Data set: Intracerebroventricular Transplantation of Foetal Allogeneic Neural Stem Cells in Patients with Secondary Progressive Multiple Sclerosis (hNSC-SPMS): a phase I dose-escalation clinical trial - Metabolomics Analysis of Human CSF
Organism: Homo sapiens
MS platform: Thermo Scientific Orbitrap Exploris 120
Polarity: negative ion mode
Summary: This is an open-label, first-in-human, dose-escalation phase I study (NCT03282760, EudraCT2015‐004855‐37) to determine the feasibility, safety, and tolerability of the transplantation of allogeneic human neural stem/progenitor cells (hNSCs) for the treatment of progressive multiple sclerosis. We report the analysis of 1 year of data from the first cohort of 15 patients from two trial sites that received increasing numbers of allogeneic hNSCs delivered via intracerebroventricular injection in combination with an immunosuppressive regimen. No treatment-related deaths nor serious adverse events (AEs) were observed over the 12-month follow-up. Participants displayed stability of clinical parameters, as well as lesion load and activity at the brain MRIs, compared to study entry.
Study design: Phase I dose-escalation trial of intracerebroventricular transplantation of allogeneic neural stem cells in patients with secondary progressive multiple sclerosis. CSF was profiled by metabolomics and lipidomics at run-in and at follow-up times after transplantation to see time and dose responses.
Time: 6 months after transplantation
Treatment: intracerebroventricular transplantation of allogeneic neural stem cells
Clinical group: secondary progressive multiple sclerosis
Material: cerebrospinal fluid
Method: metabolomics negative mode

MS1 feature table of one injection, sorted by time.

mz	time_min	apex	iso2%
658.0974	3.14	2.4e5	-
423.0740	3.14	2.2e5	-
447.0641	3.14	2.1e5	-
721.1282	3.14	1.9e5	-
201.9575	3.14	1.8e5	-
871.1439	3.14	1.3e5	-
799.0691	3.14	1.2e5	-
119.9329	3.14	1.1e5	-
277.0514	3.14	1.0e5	-
298.1564	3.14	8.8e4	-
876.5055	3.14	8.7e4	-
595.1019	3.14	1.4e6	33
631.0784	3.14	1.2e6	64
729.6255	3.14	5.6e5	17
275.0544	3.14	3.1e5	-
135.8948	3.14	3.0e5	-
561.4377	3.14	2.9e5	-
717.3564	3.14	2.6e5	-
136.8633	3.14	2.5e5	-
159.9424	3.14	2.0e5	-
132.9002	3.14	1.6e5	-
505.0515	3.14	1.5e5	-
485.2711	3.14	1.3e5	-
161.9136	3.14	1.1e5	-
613.5598	3.14	1.0e5	-
868.1874	3.14	8.9e4	-
723.1256	3.14	8.7e4	-
110.9758	3.14	7.7e4	-
589.3366	3.14	7.6e4	-
569.3289	3.14	7.4e4	-
137.8919	3.14	6.7e4	-
743.5424	3.14	6.5e4	-
783.0738	3.14	6.4e4	-
351.2208	3.15	1.2e6	-
511.4733	3.15	8.6e5	-
417.3406	3.15	8.5e5	-
159.9393	3.15	8.1e5	-
341.1740	3.15	7.2e5	37
301.2385	3.15	3.7e5	-
68.9958	3.15	3.5e5	-
337.2362	3.15	3.0e5	-
536.3809	3.15	2.4e5	-
311.2956	3.15	2.3e5	-
495.3178	3.15	2.1e5	-
291.2096	3.15	1.4e5	-
419.1515	3.15	1.3e5	-
441.2631	3.15	1.2e5	-
533.4552	3.15	1.0e5	-
429.2132	3.15	8.9e4	-
313.1915	3.15	8.0e4	-
197.0223	3.15	7.2e4	-
785.0713	3.15	7.1e4	-
653.4589	3.15	6.9e4	-
287.9944	3.15	6.7e4	-
173.0455	3.15	6.5e4	-
323.2204	3.15	1.3e5	-
340.2033	3.15	1.3e5	-
248.5817	3.15	1.2e5	-
917.0595	3.15	9.3e4	109
273.0980	3.15	6.4e4	-
927.3399	3.16	4.7e5	52
791.3752	3.16	3.2e5	40
583.1366	3.16	2.4e5	-
953.1224	3.16	1.6e5	-
882.0838	3.16	1.2e5	-
881.0830	3.16	1.2e5	-
134.0472	3.16	8.7e4	-
867.1867	3.16	8.3e4	-
349.0551	3.16	7.5e4	-
731.1208	3.16	1.0e6	42
734.0954	3.16	9.8e5	43
717.1052	3.16	7.3e5	38
789.0354	3.16	4.8e5	56
576.1059	3.16	1.7e5	-
116.9724	3.16	9.0e4	-
242.1761	3.17	2.1e5	-
157.1234	3.17	1.2e5	-
377.2997	3.18	1.5e5	-
241.2173	3.18	9.0e4	-
329.2883	3.18	8.4e4	-
955.1209	3.18	1.1e5	-
393.2961	3.18	1.0e5	-
701.5943	3.18	8.5e4	-
140.9861	3.18	8.3e4	-
841.5792	3.18	8.1e4	-
387.0973	3.18	7.2e4	-
579.3573	3.18	6.8e4	-
445.0848	3.18	1.3e6	27
893.1561	3.18	1.2e6	64
581.1404	3.18	1.0e6	-
929.1326	3.18	8.8e5	85
598.1307	3.18	3.9e5	37
956.1514	3.18	1.5e5	72
535.4127	3.18	1.1e5	-
819.1567	3.18	8.4e4	-
84.9512	3.18	6.7e4	-
817.3912	3.18	6.7e4	-
221.1214	3.20	6.0e5	-
611.5441	3.20	4.2e5	-
781.0948	3.20	3.4e5	89
655.0685	3.20	1.6e5	41
785.0908	3.20	1.2e5	-
149.0608	3.20	8.7e4	-
516.3911	3.20	6.4e4	-
745.1184	3.20	4.1e5	54
524.1118	3.20	1.9e5	-
377.2366	3.20	1.2e5	-
872.1456	3.20	8.6e4	-
179.0350	3.20	8.1e4	-
808.1133	3.20	8.1e4	57
658.0972	3.20	8.0e4	-
817.1578	3.21	1.2e5	-
778.5599	3.21	1.2e5	-
631.0784	3.21	1.1e6	63
365.2185	3.21	6.8e5	-
519.3907	3.21	6.2e5	-
305.1974	3.21	5.3e5	-
89.0244	3.21	5.2e5	-
641.1072	3.21	2.8e5	30
873.1430	3.21	1.4e5	51
143.0350	3.21	7.6e4	-
655.1230	3.22	5.3e5	34
857.0931	3.22	4.2e5	98
374.0442	3.22	2.8e5	-
822.1166	3.22	1.8e5	45
535.4027	3.22	9.9e4	-
658.1392	3.23	4.1e5	-
871.1445	3.23	1.0e5	-
820.5624	3.23	9.3e4	-
721.0921	3.23	6.7e4	-
685.1154	3.23	3.0e5	43
812.1426	3.23	1.8e5	-
813.1398	3.23	1.5e5	-
949.1403	3.23	8.1e4	-
594.3755	3.23	8.1e4	-
421.1486	3.23	7.4e4	-
945.1830	3.23	6.6e4	-
146.0346	3.23	6.5e4	-
136.8917	3.23	1.4e6	-
135.8948	3.23	4.6e5	-
132.9002	3.23	2.3e5	-
133.9918	3.23	7.1e4	-
611.3836	3.23	6.3e4	-
639.5574	3.24	2.4e5	-
716.5237	3.24	1.9e5	-
533.3520	3.24	1.7e5	-
147.9588	3.24	1.3e5	-
377.0038	3.24	8.6e5	-
613.5412	3.24	3.8e5	-
455.2316	3.24	2.8e5	-
701.1647	3.24	1.8e5	-
640.5602	3.24	1.7e5	-
743.5424	3.24	1.5e5	-
677.5492	3.24	1.5e5	-
774.5441	3.24	1.4e5	-
750.5440	3.24	1.3e5	-
585.0991	3.24	1.3e5	-
766.5395	3.24	9.3e4	-
400.3069	3.25	9.4e5	-
657.1385	3.25	9.3e5	-
567.0883	3.25	4.3e5	-
659.1358	3.25	3.0e5	-
587.3391	3.25	2.6e5	46
429.2131	3.25	2.1e5	-
180.0336	3.25	1.5e5	-
137.8919	3.25	1.4e5	-
304.9643	3.25	1.3e5	-
127.8973	3.25	1.0e5	-
107.9233	3.25	7.8e4	-
443.2421	3.25	7.5e4	-
731.1204	3.25	2.5e5	-
539.0932	3.25	2.2e5	-
159.9424	3.25	1.8e5	-
742.5392	3.25	1.8e5	-
725.1252	3.25	1.4e5	-
160.9115	3.25	7.0e4	-
789.0355	3.26	1.1e6	47
717.1053	3.26	6.5e5	46
669.1207	3.26	4.1e5	-
509.0644	3.26	3.7e5	-
378.0035	3.26	2.0e5	-
732.1206	3.26	1.9e5	-
746.1373	3.26	1.4e5	-
699.1491	3.26	9.4e4	-
168.9894	3.26	8.6e4	-
113.9889	3.27	7.7e4	-
425.1856	3.27	6.6e4	-
681.2209	3.27	1.0e5	-
523.1340	3.27	9.7e4	-
366.2684	3.27	3.0e5	-
417.3407	3.27	1.6e5	-
80.9169	3.28	4.7e5	-
656.1415	3.28	2.3e5	-
857.0933	3.28	8.0e5	86
802.1091	3.28	5.1e5	-
821.1161	3.28	3.0e5	-
641.1257	3.28	2.5e5	-
743.1938	3.28	1.7e5	-
823.1151	3.28	1.5e5	-
576.1060	3.28	7.3e4	-
642.1263	3.29	2.2e5	-
92.0215	3.29	5.7e5	-
689.1687	3.29	1.4e5	-
801.1078	3.30	6.1e5	-
750.1643	3.30	5.1e5	-
99.9257	3.30	4.3e5	-
167.0441	3.30	1.7e5	-
803.1062	3.30	1.1e6	56
898.1513	3.30	2.3e5	-
641.1072	3.31	5.2e5	-
316.0572	3.31	2.6e5	-
447.0645	3.31	2.1e5	-
959.1494	3.31	1.6e5	-
92.0216	3.31	1.5e6	-
159.9393	3.31	1.3e6	-
74.9908	3.31	1.3e6	-
225.0620	3.31	1.2e6	-
639.1281	3.31	1.0e6	-
134.8647	3.31	5.5e5	-
93.0013	3.31	5.1e5	-
642.1085	3.31	3.8e5	-
136.8632	3.31	3.8e5	-
275.0544	3.31	3.0e5	-
359.0840	3.31	3.0e5	-
285.0831	3.31	1.8e5	-
194.9058	3.31	1.7e5	-
74.9901	3.31	1.7e5	-
301.0410	3.31	1.7e5	-
699.1844	3.31	1.4e5	-
261.9846	3.31	1.1e5	-
654.1436	3.32	1.3e6	-
669.1206	3.32	9.4e5	36
687.1674	3.32	9.4e5	-
795.1473	3.32	9.0e5	95
632.0787	3.32	7.6e5	-
669.1750	3.32	6.2e5	31
151.0064	3.32	3.9e5	-
150.0092	3.32	3.9e5	-
510.3647	3.32	3.9e5	-
580.0705	3.32	2.5e5	-
317.0547	3.32	1.8e5	-
597.0820	3.32	1.6e5	-
956.1512	3.32	5.5e5	66
735.1447	3.32	2.3e5	-
652.1592	3.32	1.7e5	-
685.1154	3.32	4.0e5	-
686.1159	3.32	3.7e5	-
726.1423	3.32	3.5e5	-
579.0704	3.32	3.5e5	-
201.9575	3.32	1.5e5	-
112.9550	3.32	1.5e5	-
463.0954	3.33	5.0e5	-
519.1035	3.33	4.9e5	-
433.0663	3.33	3.8e5	-
667.1412	3.33	2.9e5	-
523.0620	3.33	2.6e5	-
93.0206	3.33	1.4e5	-
449.0777	3.33	1.2e6	-
301.0057	3.33	8.4e5	-
491.0905	3.33	8.2e5	-
65.0145	3.33	2.4e5	-
660.0952	3.34	9.9e4	-
631.0785	3.34	1.5e6	-
633.0752	3.34	9.1e5	25
87.0088	3.34	1.7e5	-
343.1712	3.34	8.5e4	-
136.8917	3.35	1.3e6	-
595.1022	3.35	9.7e5	37
365.2648	3.35	8.8e5	-
135.8948	3.35	4.9e5	-
365.2464	3.35	2.9e5	-
658.0973	3.35	2.3e5	-
135.9710	3.35	1.5e5	-
536.3807	3.35	1.4e5	-
277.1843	3.35	1.0e5	-
523.1348	3.35	8.2e4	-
824.1450	3.35	4.7e5	47
269.2487	3.35	4.0e5	-
742.5394	3.35	3.6e5	-
627.5567	3.35	3.5e5	-
587.3392	3.35	3.4e5	-
305.1974	3.35	2.6e5	-
879.0857	3.35	1.9e5	-
880.0865	3.35	1.8e5	-
593.3730	3.35	1.7e5	-
419.1514	3.35	1.6e5	-
429.2131	3.35	1.2e5	-
168.9894	3.35	9.1e4	-
279.1635	3.35	9.1e4	-
242.0561	3.35	8.3e4	-
291.1999	3.35	7.4e4	-
534.4096	3.36	3.3e5	-
774.5442	3.36	1.8e5	-
677.5495	3.36	1.7e5	-
724.5287	3.36	1.7e5	-
467.2868	3.36	1.7e5	-
165.0194	3.36	1.3e5	-
589.3364	3.36	1.3e5	-
569.3289	3.36	1.1e5	-
750.5438	3.36	3.7e5	-
136.8631	3.36	1.7e5	-
700.5287	3.36	8.8e4	-
309.1742	3.36	8.7e4	-
752.5597	3.36	7.9e4	-
533.3518	3.37	2.4e5	-
365.1640	3.37	1.2e5	-
831.6931	3.37	9.0e4	-
163.0400	3.37	8.7e4	-
455.2316	3.37	4.3e5	-
716.5236	3.37	4.2e5	-
766.5392	3.37	2.7e5	-
473.3852	3.37	2.7e5	-
683.5831	3.37	2.2e5	-
725.5325	3.37	9.5e4	-
617.4823	3.37	7.5e4	-
400.3069	3.37	1.2e6	-
283.2642	3.37	1.0e6	-
613.5415	3.37	4.1e5	-
641.5728	3.37	1.9e5	-
743.5425	3.37	1.3e5	-
420.2963	3.37	1.0e5	-
873.6496	3.38	1.3e5	-
611.3838	3.38	9.5e4	-
371.0658	3.38	2.0e5	-
583.1015	3.38	1.7e5	-
701.5944	3.38	1.4e5	-
792.5548	3.38	1.3e5	-
180.0336	3.38	1.3e5	-
419.1513	3.38	1.3e5	-
299.0265	3.38	1.2e5	-
443.2420	3.38	9.1e4	-
653.4593	3.38	8.6e4	-
898.1833	3.39	9.9e5	-
581.1040	3.39	6.3e5	-
822.1661	3.39	2.9e5	49
884.1129	3.39	1.6e5	-
137.8918	3.39	1.6e5	-
567.0884	3.39	1.5e5	-
655.4214	3.39	9.4e4	-
879.1041	3.39	9.2e4	-
110.9758	3.39	7.8e4	-
464.1131	3.39	7.4e4	-
877.1054	3.39	7.3e4	-
241.0388	3.39	7.0e4	-
240.0773	3.39	6.4e4	-
136.8917	3.39	1.5e6	-
795.1471	3.39	1.0e6	77
821.1164	3.39	6.2e5	61
859.0903	3.39	5.1e5	33
857.0929	3.39	4.6e5	-
135.8948	3.39	4.0e5	-
818.1778	3.39	1.8e5	-
132.9002	3.39	1.8e5	-
731.0665	3.39	1.3e5	-
854.5921	3.39	7.8e4	-
820.5627	3.39	7.2e4	-
535.4025	3.39	6.5e4	-
671.1175	3.40	7.4e4	-
277.0513	3.40	6.7e4	-
633.0753	3.40	8.8e4	-
524.0807	3.40	7.3e4	-
900.1818	3.41	2.2e5	-
298.1564	3.41	8.7e4	-
377.2994	3.41	7.3e4	-
729.1780	3.41	1.3e6	46
897.1853	3.41	1.3e6	-
951.1249	3.41	8.7e5	69
611.1331	3.41	2.1e5	-
612.1333	3.41	1.4e5	-
804.1617	3.41	1.1e5	-
819.1771	3.41	9.1e4	-
841.5792	3.41	8.1e4	-
815.1789	3.41	5.3e5	55
501.0869	3.41	1.7e5	-
613.1303	3.41	1.1e5	-
826.5600	3.41	7.5e4	-
653.0750	3.42	8.3e4	-
789.1439	3.42	8.8e4	-
655.0862	3.43	7.0e4	-
68.9958	3.44	3.2e5	-
269.2486	3.44	2.2e5	-
748.1898	3.44	1.4e5	-
112.9881	3.44	9.5e4	-
299.0808	3.44	8.8e4	-
270.2520	3.44	7.5e4	-
93.0206	3.44	1.4e5	-
653.0879	3.45	1.7e5	-
293.1793	3.45	9.0e4	-
611.0968	3.45	1.3e5	-
737.1227	3.45	1.2e5	69
674.0974	3.45	6.9e4	-
857.1328	3.45	6.8e4	-
861.0744	3.46	5.7e5	-
862.0753	3.46	5.2e5	44
871.1103	3.46	1.6e5	92
835.1322	3.46	8.5e4	-
138.8602	3.46	8.0e4	-
519.1035	3.46	5.3e5	34
565.1091	3.46	2.1e5	-
822.1167	3.46	1.8e5	41
